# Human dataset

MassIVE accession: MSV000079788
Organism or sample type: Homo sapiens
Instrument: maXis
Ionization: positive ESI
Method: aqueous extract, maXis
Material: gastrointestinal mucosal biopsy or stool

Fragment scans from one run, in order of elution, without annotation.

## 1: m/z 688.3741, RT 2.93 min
BEGIN PEAKS
    (110.0692;26)
    (159.0937;46)
    (166.0624;15)
    (169.0946;16)
    (175.1200;23)
    (181.1060;49)
    (182.1092;14)
    (186.1240;15)
    (192.0780;41)
    (209.1028;100)
    (227.0789;13)
    (240.1385;18)
    (259.1061;14)
    (280.1382;23)
    (294.1264;14)
    (311.1665;16)
    (329.1735;14)
    (342.1269;21)
    (373.2038;13)
    (386.1731;20)
    (408.2096;15)
    (451.2716;13)
    (466.1914;13)
    (514.2834;15)
    (602.0189;21)
    (613.3408;25)
    (652.3182;16)
    (688.3746;46)
END PEAKS

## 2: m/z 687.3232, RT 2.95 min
BEGIN PEAKS
    (110.0713;27)
    (129.1017;7)
    (136.0812;18)
    (166.0622;30)
    (169.0897;9)
    (169.1330;7)
    (173.0914;8)
    (175.1193;31)
    (181.1078;48)
    (187.1053;10)
    (192.0761;54)
    (209.1030;100)
    (227.0989;9)
    (228.1035;9)
    (244.1333;8)
    (280.1361;29)
    (287.1324;10)
    (417.2425;8)
    (466.1983;10)
    (488.2769;23)
    (540.0038;12)
    (602.0289;8)
    (617.3242;8)
    (622.0322;9)
    (651.8033;13)
    (652.3094;8)
    (652.8186;8)
    (687.3190;28)
END PEAKS

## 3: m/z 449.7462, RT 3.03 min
BEGIN PEAKS
    (116.0692;76)
    (129.1019;100)
    (130.1037;12)
    (136.0734;19)
    (143.0791;25)
    (161.0916;55)
    (171.0758;41)
    (171.1164;11)
    (173.1271;31)
    (183.1129;13)
    (185.1630;24)
    (189.0877;25)
    (197.1283;10)
    (198.1229;14)
    (201.1233;10)
    (213.1614;10)
    (216.1329;41)
    (217.1354;11)
    (237.1362;9)
    (242.1504;12)
    (255.1448;9)
    (270.1491;15)
    (271.1495;12)
    (288.1520;10)
    (310.1757;34)
    (317.1804;16)
    (335.1906;10)
    (397.2079;30)
END PEAKS

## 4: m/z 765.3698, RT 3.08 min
BEGIN PEAKS
    (110.0705;63)
    (111.0737;8)
    (157.0971;9)
    (164.1156;11)
    (175.1181;28)
    (181.1082;24)
    (192.0756;7)
    (209.1033;43)
    (238.1301;8)
    (266.1247;9)
    (320.1691;8)
    (337.1973;47)
    (338.1981;10)
    (365.1905;43)
    (366.1972;12)
    (395.1653;9)
    (408.2344;22)
    (409.2392;7)
    (436.2285;32)
    (437.2315;9)
    (488.2794;14)
    (622.2945;10)
    (651.8058;22)
    (652.3043;18)
    (715.8300;10)
    (745.3782;13)
    (756.3580;9)
    (765.3704;100)
END PEAKS

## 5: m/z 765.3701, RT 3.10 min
BEGIN PEAKS
    (110.0715;96)
    (157.0970;14)
    (164.1169;10)
    (175.1190;37)
    (181.1076;30)
    (209.1039;37)
    (238.1312;9)
    (248.1141;9)
    (266.1218;24)
    (287.1351;8)
    (294.1205;11)
    (337.1620;17)
    (337.1977;61)
    (338.2007;13)
    (365.1930;47)
    (366.1945;12)
    (395.1721;9)
    (408.2363;21)
    (436.2289;37)
    (437.2302;9)
    (488.2799;14)
    (493.2507;8)
    (622.2953;12)
    (651.8075;26)
    (652.3083;14)
    (652.8081;9)
    (745.3827;15)
    (765.3698;100)
END PEAKS

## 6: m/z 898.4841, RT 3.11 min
BEGIN PEAKS
    (129.1011;24)
    (189.0885;15)
    (199.1236;9)
    (213.1566;8)
    (216.1337;26)
    (270.1432;32)
    (271.1458;14)
    (284.1607;11)
    (288.1563;20)
    (289.1557;14)
    (310.1736;16)
    (311.1871;8)
    (314.2058;8)
    (327.1711;8)
    (357.2103;9)
    (373.2474;9)
    (397.2109;17)
    (401.2401;13)
    (412.2535;12)
    (458.2343;8)
    (484.2709;15)
    (485.2752;9)
    (498.2474;8)
    (502.2892;24)
    (571.3069;14)
    (717.4189;11)
    (826.3621;9)
    (898.4842;100)
END PEAKS

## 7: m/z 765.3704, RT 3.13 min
BEGIN PEAKS
    (110.0711;70)
    (157.0961;12)
    (164.1186;7)
    (175.1194;27)
    (181.1080;25)
    (209.1032;32)
    (238.1301;10)
    (248.1132;9)
    (266.1239;16)
    (329.1470;7)
    (337.1976;54)
    (338.2007;10)
    (365.1930;41)
    (366.1939;11)
    (408.2340;22)
    (436.2290;33)
    (437.2345;9)
    (488.2828;13)
    (493.2518;8)
    (622.2916;8)
    (651.8067;25)
    (652.3066;17)
    (715.8351;6)
    (716.3421;7)
    (745.3814;9)
    (746.3862;7)
    (756.3663;6)
    (765.3706;100)
END PEAKS

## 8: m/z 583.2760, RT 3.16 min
BEGIN PEAKS
    (102.0540;59)
    (129.0657;44)
    (136.0748;100)
    (159.0771;22)
    (175.1188;76)
    (187.0715;32)
    (201.0884;19)
    (202.0871;17)
    (221.0923;18)
    (230.1143;27)
    (243.1325;16)
    (244.1264;15)
    (247.1062;30)
    (258.1078;86)
    (259.1120;20)
    (265.1199;25)
    (269.1245;13)
    (272.1190;13)
    (275.1006;14)
    (283.1379;14)
    (287.1359;21)
    (292.1295;15)
    (304.1593;21)
    (329.1449;18)
    (393.1806;13)
    (417.2451;16)
    (488.2804;50)
    (489.2805;13)
END PEAKS

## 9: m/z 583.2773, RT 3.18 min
BEGIN PEAKS
    (101.0721;16)
    (102.0557;40)
    (110.0688;15)
    (129.0650;54)
    (130.0505;17)
    (136.0753;100)
    (158.0940;15)
    (175.1176;57)
    (185.1298;17)
    (187.0704;49)
    (201.0861;25)
    (202.0940;14)
    (215.1385;18)
    (221.0939;33)
    (222.0892;18)
    (230.1131;14)
    (247.1063;30)
    (258.1088;86)
    (259.1119;25)
    (272.1244;16)
    (275.1040;16)
    (292.1356;20)
    (304.1588;18)
    (329.1446;35)
    (330.1485;18)
    (332.1263;18)
    (417.2422;14)
    (488.2802;41)
END PEAKS

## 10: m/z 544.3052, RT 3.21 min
BEGIN PEAKS
    (110.0707;32)
    (120.0789;19)
    (129.0679;23)
    (129.1017;41)
    (132.1008;20)
    (148.0547;20)
    (156.0747;26)
    (157.0969;52)
    (158.0898;28)
    (159.0780;21)
    (159.1030;18)
    (173.0890;23)
    (173.1279;24)
    (175.1165;19)
    (181.1051;26)
    (186.0888;100)
    (187.1460;18)
    (203.1379;37)
    (209.1012;35)
    (228.1301;26)
    (257.1300;23)
    (258.1085;30)
    (317.1792;20)
    (325.1874;22)
    (331.8342;18)
    (357.1876;24)
    (368.1836;21)
    (413.2078;33)
END PEAKS

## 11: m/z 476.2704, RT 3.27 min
BEGIN PEAKS
    (101.1082;35)
    (110.0713;59)
    (120.0798;51)
    (129.1016;76)
    (130.0478;57)
    (130.0701;36)
    (130.0891;38)
    (131.0818;39)
    (159.0784;41)
    (170.0845;34)
    (176.1138;45)
    (184.1093;34)
    (198.1227;41)
    (201.1209;49)
    (209.1079;36)
    (213.0938;100)
    (226.1585;43)
    (240.1265;40)
    (243.1351;36)
    (262.1217;44)
    (268.1335;60)
    (284.1284;69)
    (298.1483;38)
    (306.1380;37)
    (325.2180;35)
    (352.2053;37)
    (407.2532;39)
    (435.2982;36)
END PEAKS

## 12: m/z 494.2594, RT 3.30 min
BEGIN PEAKS
    (110.0693;42)
    (120.0791;100)
    (129.1035;31)
    (130.0671;14)
    (130.0885;15)
    (131.1159;14)
    (136.0748;15)
    (152.0550;16)
    (159.0883;30)
    (171.0781;18)
    (171.1112;84)
    (185.0876;13)
    (191.1146;38)
    (195.0796;14)
    (197.1295;18)
    (198.1486;15)
    (212.1072;17)
    (219.1137;21)
    (220.1066;16)
    (230.1227;13)
    (235.1095;17)
    (242.1468;39)
    (253.1169;35)
    (267.1784;17)
    (361.2236;30)
    (386.1844;14)
    (437.2227;13)
    (479.2583;27)
END PEAKS

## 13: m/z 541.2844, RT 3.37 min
BEGIN PEAKS
    (110.0713;26)
    (129.1017;17)
    (141.0658;11)
    (143.1170;52)
    (144.1227;10)
    (156.0768;100)
    (157.1341;8)
    (159.0755;15)
    (171.1129;40)
    (186.0877;19)
    (187.0710;33)
    (187.1450;12)
    (197.1276;9)
    (209.1020;15)
    (215.1393;9)
    (216.0981;33)
    (226.1542;10)
    (227.1137;64)
    (228.1181;16)
    (258.1088;17)
    (286.1392;69)
    (287.1355;33)
    (326.1785;16)
    (329.1798;14)
    (357.1759;16)
    (386.2018;13)
    (400.2172;10)
    (511.2566;9)
END PEAKS

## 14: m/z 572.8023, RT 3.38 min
BEGIN PEAKS
    (120.0806;60)
    (126.0575;43)
    (129.1014;81)
    (155.0829;60)
    (161.0922;100)
    (169.1327;36)
    (171.1136;61)
    (183.1466;39)
    (186.1223;52)
    (195.1111;37)
    (197.1273;60)
    (249.1198;36)
    (271.1379;69)
    (272.1236;39)
    (294.1778;69)
    (311.2094;61)
    (315.1651;38)
    (321.6667;52)
    (325.1910;39)
    (330.6709;93)
    (379.1952;48)
    (379.7042;36)
    (422.2377;85)
    (434.2354;39)
    (545.2701;57)
    (546.2779;39)
    (563.2825;52)
    (564.2812;43)
END PEAKS

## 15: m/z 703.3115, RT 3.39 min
BEGIN PEAKS
    (110.0704;41)
    (127.0814;24)
    (129.1012;23)
    (136.0592;24)
    (136.0746;52)
    (155.0781;28)
    (169.1384;40)
    (172.0600;49)
    (183.1064;23)
    (185.0877;25)
    (185.1355;26)
    (187.1099;22)
    (215.1378;26)
    (238.0831;22)
    (240.1293;23)
    (241.0912;40)
    (244.1603;22)
    (259.0937;100)
    (301.1031;61)
    (302.1079;24)
    (302.1361;23)
    (357.1747;40)
    (414.2439;26)
    (430.1453;85)
    (443.1885;22)
    (513.2383;30)
    (532.2894;25)
    (611.3236;26)
END PEAKS

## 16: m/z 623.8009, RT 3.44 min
BEGIN PEAKS
    (477.9884;4)
    (540.0051;11)
    (558.0148;3)
    (622.0295;100)
END PEAKS

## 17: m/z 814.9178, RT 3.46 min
BEGIN PEAKS
    (129.1017;45)
    (147.1124;37)
    (171.0754;50)
    (173.0554;50)
    (201.1221;40)
    (213.0871;51)
    (226.1543;90)
    (246.1806;49)
    (258.1445;38)
    (284.1239;77)
    (284.1555;27)
    (286.1391;77)
    (287.1445;31)
    (326.1009;38)
    (343.1241;37)
    (355.1621;77)
    (373.1738;44)
    (383.1916;40)
    (411.1812;34)
    (456.2089;68)
    (457.2106;37)
    (471.3271;74)
    (472.3303;29)
    (578.3133;52)
    (578.8164;36)
    (642.3913;40)
    (773.4325;36)
    (814.9197;100)
END PEAKS

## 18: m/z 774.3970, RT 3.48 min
BEGIN PEAKS
    (185.1270;11)
    (186.0867;18)
    (187.0720;21)
    (215.1374;12)
    (216.0962;28)
    (258.1089;100)
    (287.1342;26)
    (341.1438;14)
    (343.1972;19)
    (359.1548;12)
    (371.1914;21)
    (372.1971;11)
    (401.2046;13)
    (404.2137;21)
    (427.2175;11)
    (454.2301;16)
    (455.1868;10)
    (472.2409;24)
    (473.2393;10)
    (551.2446;18)
    (568.2698;13)
    (569.2523;13)
    (586.2776;17)
    (640.2936;20)
    (657.3177;44)
    (658.3184;15)
    (757.3735;13)
    (774.3960;30)
END PEAKS

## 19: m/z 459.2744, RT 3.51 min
BEGIN PEAKS
    (110.0691;36)
    (112.0842;28)
    (120.0777;22)
    (131.0712;25)
    (132.0770;21)
    (133.0847;100)
    (136.0741;44)
    (143.1200;21)
    (146.1151;21)
    (171.0802;23)
    (171.1072;19)
    (177.1093;43)
    (178.1159;20)
    (183.1490;40)
    (185.0491;19)
    (187.1391;21)
    (199.1032;20)
    (201.0858;20)
    (201.1217;26)
    (221.1308;32)
    (227.1041;19)
    (237.1264;20)
    (240.1139;19)
    (258.1426;23)
    (268.1679;22)
    (297.1495;19)
    (355.1992;32)
    (361.1274;20)
END PEAKS

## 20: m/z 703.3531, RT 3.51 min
BEGIN PEAKS
    (129.1012;22)
    (158.0918;23)
    (159.0742;32)
    (186.0851;41)
    (187.0685;87)
    (215.1391;34)
    (216.0947;100)
    (217.0959;21)
    (242.1099;25)
    (244.1668;36)
    (258.1511;25)
    (269.1131;23)
    (272.1566;25)
    (284.1210;23)
    (287.1313;60)
    (300.1509;63)
    (303.1638;25)
    (311.1640;22)
    (341.1819;33)
    (383.1872;37)
    (401.1965;46)
    (404.2100;35)
    (452.2165;21)
    (480.2072;22)
    (497.2369;26)
    (586.2780;59)
    (587.2726;33)
    (703.3471;20)
END PEAKS

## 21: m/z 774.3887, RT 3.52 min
BEGIN PEAKS
    (110.0686;36)
    (129.0996;23)
    (173.0942;23)
    (186.0841;28)
    (187.0688;44)
    (212.1024;25)
    (215.1325;26)
    (216.0961;35)
    (226.1514;25)
    (258.1076;100)
    (259.1048;21)
    (286.1448;28)
    (286.1697;26)
    (287.1287;31)
    (326.1607;25)
    (343.1903;23)
    (369.1963;24)
    (438.1489;22)
    (455.2245;22)
    (472.2355;40)
    (506.2236;21)
    (551.2354;25)
    (586.2753;22)
    (640.2829;27)
    (641.2916;28)
    (657.3116;54)
    (772.4506;31)
    (774.3777;24)
END PEAKS

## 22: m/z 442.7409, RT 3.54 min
BEGIN PEAKS
    (129.1003;31)
    (155.1183;14)
    (157.0949;8)
    (167.1187;10)
    (183.1089;8)
    (183.1498;8)
    (187.1061;100)
    (188.1063;13)
    (189.0871;14)
    (215.1375;10)
    (217.0796;9)
    (224.1369;8)
    (225.1530;10)
    (228.1294;11)
    (228.1637;11)
    (244.0909;10)
    (251.1700;8)
    (272.1242;22)
    (273.1290;8)
    (298.1454;11)
    (315.1667;9)
    (329.1774;10)
    (343.1608;14)
    (344.1906;16)
    (354.2065;10)
    (400.1945;8)
    (410.2037;8)
    (428.2460;9)
END PEAKS

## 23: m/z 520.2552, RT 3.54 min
BEGIN PEAKS
    (110.0706;98)
    (120.0780;73)
    (129.0993;100)
    (136.0690;35)
    (141.0994;39)
    (143.1151;32)
    (169.0962;79)
    (181.0955;31)
    (183.1454;66)
    (185.0922;39)
    (201.0847;52)
    (201.1183;32)
    (209.0879;31)
    (213.0847;33)
    (227.1104;36)
    (240.1340;31)
    (252.1287;37)
    (270.1441;65)
    (315.1447;31)
    (342.0969;52)
    (386.2155;33)
    (395.1183;34)
    (417.6739;31)
    (426.1966;31)
    (434.1916;31)
    (470.7148;43)
    (495.2779;32)
    (520.2538;49)
END PEAKS

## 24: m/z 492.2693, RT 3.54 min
BEGIN PEAKS
    (102.0536;33)
    (110.0694;64)
    (120.0793;69)
    (126.0546;29)
    (129.0994;100)
    (141.1007;64)
    (147.1086;50)
    (155.0824;53)
    (157.0588;41)
    (169.0958;74)
    (173.0900;36)
    (175.1193;59)
    (181.1097;30)
    (187.1053;34)
    (201.0833;32)
    (209.0993;46)
    (227.1015;28)
    (237.1324;30)
    (238.1157;33)
    (244.1642;64)
    (245.1677;34)
    (249.1216;44)
    (269.1613;29)
    (272.0901;35)
    (283.1305;34)
    (301.1498;30)
    (308.1741;31)
    (414.2312;46)
END PEAKS

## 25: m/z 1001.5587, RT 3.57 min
BEGIN PEAKS
    (129.1005;5)
    (156.0103;8)
    (216.0945;5)
    (258.1085;10)
    (259.1097;5)
    (285.0235;5)
    (357.1777;6)
    (404.2110;7)
    (414.2356;14)
    (467.2602;6)
    (470.2540;5)
    (484.2056;5)
    (485.2637;9)
    (529.3309;5)
    (598.3521;9)
    (599.3538;6)
    (610.3727;6)
    (622.0203;5)
    (650.7279;5)
    (657.3104;6)
    (699.4080;10)
    (813.4373;8)
    (814.4610;8)
    (884.4821;10)
    (885.4840;5)
    (890.6854;7)
    (983.5711;5)
    (1001.5602;100)
END PEAKS

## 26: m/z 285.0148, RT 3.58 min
BEGIN PEAKS
    (92.0468;18)
    (108.0416;100)
    (109.0443;7)
    (130.0135;14)
    (132.0112;3)
    (156.0078;92)
    (157.0107;7)
    (158.0026;5)
    (219.0377;3)
END PEAKS

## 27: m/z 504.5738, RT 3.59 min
BEGIN PEAKS
    (104.0502;35)
    (110.0687;100)
    (114.0537;30)
    (118.0835;21)
    (129.0990;81)
    (141.0597;23)
    (143.1151;25)
    (146.1127;24)
    (164.1125;21)
    (171.0728;37)
    (171.1094;21)
    (187.0666;23)
    (187.1386;22)
    (199.0681;22)
    (203.1329;27)
    (209.1341;78)
    (212.0975;60)
    (219.0751;25)
    (230.1453;21)
    (237.1278;61)
    (238.1128;39)
    (245.0738;23)
    (283.1365;23)
    (334.1465;32)
    (352.1519;28)
    (424.2078;22)
    (467.1775;81)
    (468.1812;25)
END PEAKS

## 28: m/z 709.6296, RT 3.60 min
BEGIN PEAKS
    (102.0523;12)
    (106.0467;16)
    (129.0993;100)
    (130.1021;8)
    (183.1452;9)
    (185.0877;10)
    (195.1086;7)
    (209.0872;6)
    (213.0821;23)
    (215.1342;7)
    (216.1309;11)
    (217.0767;12)
    (226.1135;24)
    (240.0929;5)
    (240.1292;23)
    (244.1237;17)
    (258.1022;8)
    (258.1407;6)
    (313.1792;9)
    (344.1189;9)
    (355.1530;6)
    (424.2104;6)
    (442.2166;8)
    (544.1935;8)
    (585.2366;10)
    (655.7322;6)
    (655.9297;6)
    (656.3406;6)
END PEAKS

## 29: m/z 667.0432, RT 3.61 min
BEGIN PEAKS
    (112.0303;19)
    (129.0928;92)
    (130.0399;19)
    (143.1061;46)
    (157.0495;15)
    (159.0628;28)
    (171.1012;22)
    (187.0584;35)
    (189.0731;44)
    (199.0567;30)
    (215.0877;28)
    (215.1241;19)
    (217.0668;39)
    (226.1021;14)
    (227.0495;100)
    (240.0787;15)
    (240.1165;26)
    (244.1118;15)
    (245.0588;47)
    (258.0887;30)
    (286.0826;26)
    (286.1152;15)
    (288.0982;25)
    (298.0839;15)
    (304.0919;18)
    (316.0912;69)
    (317.0941;14)
    (387.1223;27)
END PEAKS

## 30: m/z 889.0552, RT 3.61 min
BEGIN PEAKS
    (129.0918;27)
    (143.1046;8)
    (159.0628;9)
    (215.0877;12)
    (217.0702;16)
    (226.1066;8)
    (227.0497;33)
    (240.1137;12)
    (244.1104;8)
    (245.0569;25)
    (258.0916;8)
    (286.0807;8)
    (286.1202;10)
    (288.0965;27)
    (298.0795;10)
    (316.0900;100)
    (317.0939;25)
    (357.1868;7)
    (387.1239;62)
    (388.1266;24)
    (389.1283;8)
    (486.1867;26)
    (521.1793;8)
    (585.1911;8)
    (778.0291;8)
    (809.4007;8)
    (821.5894;10)
    (860.4020;8)
END PEAKS

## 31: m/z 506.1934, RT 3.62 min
BEGIN PEAKS
    (104.0435;25)
    (110.0626;100)
    (129.0932;51)
    (130.1009;25)
    (133.0755;26)
    (136.0664;33)
    (138.0557;31)
    (164.1077;43)
    (169.0806;28)
    (173.0802;29)
    (175.1112;30)
    (181.0901;40)
    (181.1243;28)
    (187.1295;39)
    (191.0776;29)
    (209.0825;27)
    (209.1275;97)
    (212.0861;36)
    (236.1392;27)
    (237.1156;45)
    (238.1057;28)
    (284.1103;26)
    (334.1254;27)
    (335.1294;27)
    (393.1639;25)
    (451.1862;36)
    (467.1526;72)
    (500.2169;33)
END PEAKS

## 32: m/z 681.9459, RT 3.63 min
BEGIN PEAKS
    (110.0609;19)
    (115.0762;16)
    (129.0910;27)
    (130.0527;10)
    (132.0682;15)
    (136.0639;9)
    (143.0666;5)
    (158.0467;5)
    (159.0771;100)
    (160.0796;13)
    (170.0428;8)
    (175.1030;18)
    (181.0910;6)
    (186.1062;13)
    (187.0685;11)
    (209.0827;11)
    (215.1203;5)
    (230.1062;5)
    (258.0918;7)
    (266.1002;8)
    (287.1083;6)
    (329.1287;6)
    (386.1490;5)
    (417.2088;6)
    (488.2383;13)
    (522.2654;6)
    (550.2595;5)
    (681.9445;14)
END PEAKS

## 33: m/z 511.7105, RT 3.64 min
BEGIN PEAKS
    (102.0454;15)
    (110.0604;22)
    (115.0761;14)
    (129.0898;21)
    (130.0522;10)
    (132.0685;12)
    (136.0629;32)
    (157.1184;9)
    (158.0767;12)
    (159.0773;100)
    (160.0795;13)
    (170.0450;10)
    (173.0761;11)
    (175.1022;42)
    (186.1067;9)
    (187.0683;8)
    (201.0689;11)
    (209.0850;14)
    (215.1174;7)
    (230.1085;9)
    (243.1119;7)
    (266.1005;16)
    (269.1006;15)
    (287.1097;13)
    (304.1339;25)
    (417.2081;24)
    (488.2376;24)
    (489.2398;9)
END PEAKS

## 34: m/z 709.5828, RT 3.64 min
BEGIN PEAKS
    (102.0451;12)
    (106.0396;15)
    (129.0903;100)
    (130.0931;8)
    (139.0730;8)
    (183.1322;9)
    (185.0751;10)
    (187.0543;6)
    (195.0952;6)
    (198.1047;6)
    (209.0729;8)
    (213.0676;21)
    (215.1190;7)
    (216.1145;9)
    (217.0621;13)
    (226.0982;27)
    (240.0758;8)
    (240.1132;23)
    (244.1077;16)
    (258.0843;6)
    (258.1206;8)
    (313.1589;8)
    (344.0944;9)
    (355.1320;8)
    (415.1260;6)
    (544.1580;7)
    (585.1973;9)
    (656.2936;7)
END PEAKS

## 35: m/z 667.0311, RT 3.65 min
BEGIN PEAKS
    (129.0896;100)
    (130.0736;24)
    (130.0922;34)
    (140.0575;33)
    (171.0942;41)
    (185.0771;32)
    (187.0531;31)
    (187.1281;24)
    (189.0683;24)
    (201.0994;26)
    (203.0838;24)
    (212.0829;27)
    (213.0654;62)
    (226.0930;32)
    (227.0434;42)
    (230.0916;28)
    (240.1104;37)
    (258.0861;39)
    (258.1223;24)
    (299.1817;25)
    (312.1340;24)
    (316.0855;63)
    (317.0902;38)
    (341.1135;35)
    (382.1705;24)
    (387.1196;29)
    (442.1834;26)
    (621.9609;42)
END PEAKS

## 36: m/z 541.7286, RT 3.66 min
BEGIN PEAKS
    (104.0479;5)
    (110.0665;22)
    (132.0959;13)
    (136.0815;8)
    (166.0542;17)
    (167.0734;7)
    (181.1008;24)
    (184.0993;6)
    (192.0687;28)
    (203.1307;14)
    (209.0952;100)
    (209.1301;10)
    (210.0980;11)
    (212.0945;31)
    (219.1151;5)
    (237.1234;6)
    (238.1089;28)
    (247.1090;5)
    (283.1285;8)
    (308.1591;22)
    (309.1616;6)
    (330.1156;8)
    (351.1877;8)
    (397.1925;8)
    (423.1804;9)
    (467.1678;15)
    (538.2018;46)
    (539.2055;15)
END PEAKS

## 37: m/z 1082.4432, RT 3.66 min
BEGIN PEAKS
    (181.1012;4)
    (209.0944;34)
    (209.1281;5)
    (210.0948;6)
    (212.0961;7)
    (283.1271;5)
    (308.1598;18)
    (309.1619;5)
    (414.2179;19)
    (415.2174;5)
    (423.1813;15)
    (520.1915;7)
    (538.2020;31)
    (539.2102;7)
    (545.2542;6)
    (570.1791;4)
    (593.2386;9)
    (594.2463;4)
    (641.2456;9)
    (642.2437;6)
    (651.2220;4)
    (669.2368;57)
    (670.2413;19)
    (671.2347;7)
    (951.3590;7)
    (1064.4344;4)
    (1065.4209;5)
    (1082.4457;100)
END PEAKS

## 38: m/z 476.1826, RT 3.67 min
BEGIN PEAKS
    (104.0485;13)
    (110.0683;12)
    (119.0450;14)
    (120.0747;20)
    (124.0788;11)
    (129.0952;100)
    (136.0697;12)
    (159.0775;13)
    (173.0869;16)
    (181.0590;11)
    (185.0845;25)
    (195.1079;12)
    (197.1233;16)
    (201.0805;10)
    (209.0868;13)
    (213.0803;12)
    (215.1307;23)
    (217.1235;15)
    (219.0798;11)
    (227.1122;16)
    (234.1359;14)
    (244.1227;10)
    (257.1377;13)
    (324.1209;14)
    (355.1379;11)
    (358.9709;10)
    (362.2217;14)
    (463.7074;13)
END PEAKS

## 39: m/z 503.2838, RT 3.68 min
BEGIN PEAKS
    (102.0492;33)
    (110.0673;39)
    (118.0791;21)
    (120.0734;21)
    (129.0945;67)
    (133.0802;100)
    (135.0984;21)
    (143.1122;19)
    (158.0865;19)
    (159.0908;18)
    (166.0549;23)
    (169.0470;19)
    (175.1092;18)
    (177.1031;28)
    (181.0970;25)
    (186.0852;20)
    (187.1066;23)
    (201.0789;24)
    (207.1178;18)
    (209.0939;45)
    (217.0767;19)
    (258.0996;20)
    (269.1060;31)
    (282.0898;19)
    (294.1018;26)
    (341.6783;19)
    (401.1435;19)
    (414.2187;21)
END PEAKS

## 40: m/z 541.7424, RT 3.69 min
BEGIN PEAKS
    (104.0511;7)
    (110.0692;25)
    (132.0999;14)
    (136.0834;8)
    (159.1104;7)
    (166.0586;15)
    (167.0786;10)
    (181.1051;23)
    (184.1043;5)
    (192.0736;24)
    (203.1359;10)
    (209.1002;100)
    (209.1348;9)
    (210.1036;13)
    (212.0992;23)
    (219.1201;7)
    (237.1316;12)
    (238.1148;23)
    (247.1142;6)
    (283.1349;10)
    (308.1663;20)
    (309.1691;7)
    (330.1225;8)
    (397.2011;7)
    (423.1900;10)
    (467.1811;12)
    (538.2155;36)
    (539.2177;12)
END PEAKS

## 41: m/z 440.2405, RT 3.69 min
BEGIN PEAKS
    (110.0691;100)
    (111.0690;9)
    (112.0848;9)
    (120.0789;6)
    (129.1004;16)
    (131.0788;38)
    (132.0798;6)
    (136.0822;11)
    (157.0577;7)
    (157.1302;16)
    (159.0760;10)
    (166.0583;12)
    (171.1448;7)
    (181.1059;22)
    (192.0740;10)
    (201.1204;7)
    (203.0608;7)
    (209.0992;29)
    (215.1355;13)
    (223.1516;9)
    (228.1311;7)
    (234.1192;8)
    (251.1483;8)
    (253.1630;13)
    (266.1562;17)
    (328.1480;7)
    (337.1907;7)
    (366.1720;6)
END PEAKS

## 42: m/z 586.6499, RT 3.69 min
BEGIN PEAKS
    (110.0687;78)
    (120.0756;14)
    (129.1014;21)
    (131.0784;100)
    (157.1307;17)
    (159.0728;29)
    (175.1136;11)
    (178.1271;10)
    (192.0692;15)
    (209.0988;27)
    (213.0802;13)
    (215.1370;39)
    (229.1117;10)
    (251.1448;21)
    (266.1546;14)
    (272.1556;10)
    (316.1468;12)
    (322.1837;14)
    (328.1499;11)
    (375.2177;13)
    (425.2101;16)
    (426.1981;10)
    (453.1920;11)
    (524.2253;13)
    (530.2859;11)
    (536.8001;11)
    (567.2911;13)
    (568.2905;10)
END PEAKS

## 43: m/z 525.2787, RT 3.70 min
BEGIN PEAKS
    (110.0698;7)
    (115.0803;3)
    (120.0770;11)
    (129.0996;8)
    (130.0478;2)
    (136.0726;3)
    (141.0997;2)
    (154.0514;3)
    (155.0789;5)
    (159.0899;3)
    (166.0832;6)
    (167.1174;3)
    (173.1242;5)
    (185.1653;2)
    (186.0845;2)
    (197.1203;4)
    (207.1130;4)
    (215.1346;3)
    (240.1276;3)
    (249.1188;10)
    (253.1170;4)
    (261.0933;3)
    (269.1293;3)
    (277.1137;3)
    (279.1835;2)
    (392.1782;2)
    (418.2044;3)
    (525.2787;100)
END PEAKS

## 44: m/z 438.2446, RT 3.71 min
BEGIN PEAKS
    (110.0688;100)
    (129.1000;41)
    (131.0792;12)
    (136.0830;19)
    (141.0625;8)
    (143.1162;14)
    (155.1128;10)
    (157.0936;12)
    (158.0894;17)
    (159.0732;8)
    (166.0554;9)
    (171.1104;18)
    (171.1463;53)
    (181.1049;24)
    (186.0836;38)
    (192.0741;13)
    (199.1416;12)
    (200.1377;7)
    (209.1014;42)
    (228.1311;27)
    (229.1334;7)
    (257.1204;17)
    (266.1569;24)
    (299.1700;10)
    (310.1699;23)
    (322.1828;7)
    (337.1955;7)
    (368.1827;7)
END PEAKS

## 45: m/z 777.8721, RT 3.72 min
BEGIN PEAKS
    (129.0993;12)
    (133.0581;37)
    (143.1155;25)
    (159.0729;14)
    (171.1099;20)
    (187.0695;25)
    (187.1025;11)
    (189.0837;14)
    (199.0681;13)
    (212.0997;42)
    (215.0983;13)
    (217.0779;17)
    (227.0625;96)
    (228.0639;12)
    (244.0919;19)
    (245.0735;43)
    (258.1037;23)
    (283.1349;27)
    (286.0996;17)
    (288.1147;36)
    (298.1003;14)
    (316.1092;100)
    (317.1096;12)
    (387.1448;48)
    (388.1484;11)
    (397.1988;14)
    (414.2287;46)
    (415.2292;12)
END PEAKS

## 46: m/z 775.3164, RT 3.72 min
BEGIN PEAKS
    (129.1001;15)
    (133.0581;36)
    (143.1156;21)
    (159.0741;11)
    (187.0674;22)
    (189.0833;18)
    (212.1004;40)
    (215.0988;20)
    (217.0802;16)
    (227.0640;94)
    (228.0677;10)
    (229.1212;10)
    (244.0911;23)
    (245.0742;40)
    (258.1048;18)
    (262.0982;14)
    (283.1364;39)
    (286.0990;18)
    (288.1133;25)
    (298.1002;10)
    (316.1097;100)
    (317.1111;12)
    (387.1466;35)
    (388.1510;12)
    (397.2044;15)
    (414.2275;54)
    (415.2273;20)
    (644.2206;14)
END PEAKS

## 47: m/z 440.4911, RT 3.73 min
BEGIN PEAKS
    (110.0687;100)
    (120.0792;17)
    (129.1000;25)
    (131.0795;16)
    (136.0783;11)
    (141.0640;9)
    (143.1135;13)
    (147.1084;9)
    (157.0959;13)
    (157.1287;12)
    (166.0564;14)
    (171.1105;15)
    (171.1450;41)
    (172.1486;10)
    (181.1057;19)
    (183.1082;12)
    (185.1238;11)
    (186.0850;23)
    (192.0725;20)
    (199.1384;13)
    (209.1016;32)
    (228.1305;22)
    (248.1480;10)
    (257.1200;19)
    (266.1557;23)
    (282.1426;10)
    (299.1639;12)
    (310.1702;11)
END PEAKS

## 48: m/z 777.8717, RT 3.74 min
BEGIN PEAKS
    (112.0368;14)
    (129.1001;28)
    (133.0590;50)
    (143.1146;26)
    (159.0727;15)
    (171.1097;17)
    (187.0682;20)
    (187.1026;12)
    (189.0835;11)
    (201.0815;12)
    (215.0990;15)
    (217.0791;14)
    (227.0637;80)
    (228.0693;11)
    (244.0890;12)
    (245.0736;45)
    (258.1021;26)
    (283.1391;11)
    (286.1014;23)
    (288.1145;35)
    (298.0995;12)
    (316.1082;100)
    (317.1163;13)
    (387.1434;42)
    (388.1509;16)
    (414.2278;29)
    (415.2318;13)
    (486.2196;12)
END PEAKS

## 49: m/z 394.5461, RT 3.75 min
BEGIN PEAKS
    (102.0535;13)
    (103.0512;10)
    (110.0696;42)
    (120.0781;73)
    (129.0995;27)
    (131.0786;24)
    (136.0756;19)
    (157.1315;10)
    (166.0577;35)
    (166.0829;37)
    (167.0852;8)
    (169.0956;8)
    (181.1053;26)
    (192.0749;28)
    (209.1003;100)
    (210.1040;19)
    (211.1407;10)
    (215.1362;10)
    (257.1923;12)
    (261.1293;9)
    (265.1147;7)
    (277.1160;10)
    (279.1415;12)
    (304.1732;9)
    (322.1828;27)
    (323.1805;10)
    (376.1920;13)
    (377.1871;9)
END PEAKS

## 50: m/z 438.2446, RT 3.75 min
BEGIN PEAKS
    (110.0700;65)
    (118.0842;33)
    (129.1001;46)
    (141.0631;28)
    (143.1161;81)
    (155.1136;30)
    (157.1310;33)
    (158.0921;27)
    (171.1099;41)
    (171.1479;39)
    (173.1255;30)
    (186.0861;38)
    (187.0683;73)
    (209.1000;33)
    (211.1778;33)
    (212.0997;36)
    (215.1347;27)
    (223.1108;32)
    (242.1130;36)
    (257.1152;28)
    (258.1024;57)
    (266.1557;28)
    (286.1357;100)
    (287.1360;32)
    (312.1537;33)
    (329.1797;32)
    (357.1707;50)
    (371.1942;35)
END PEAKS

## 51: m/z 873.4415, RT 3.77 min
BEGIN PEAKS
    (185.1231;21)
    (216.0933;40)
    (258.1011;44)
    (286.1321;67)
    (287.1295;39)
    (300.1458;21)
    (329.1728;26)
    (357.1683;86)
    (358.1671;20)
    (371.1827;50)
    (383.1824;22)
    (400.2072;28)
    (404.2029;47)
    (440.2027;24)
    (442.2519;30)
    (454.2171;29)
    (470.2473;65)
    (471.2479;27)
    (553.2795;44)
    (571.2937;44)
    (650.2958;17)
    (667.3210;23)
    (685.3326;34)
    (739.3403;33)
    (756.3664;67)
    (757.3711;30)
    (856.4228;20)
    (873.4394;100)
END PEAKS
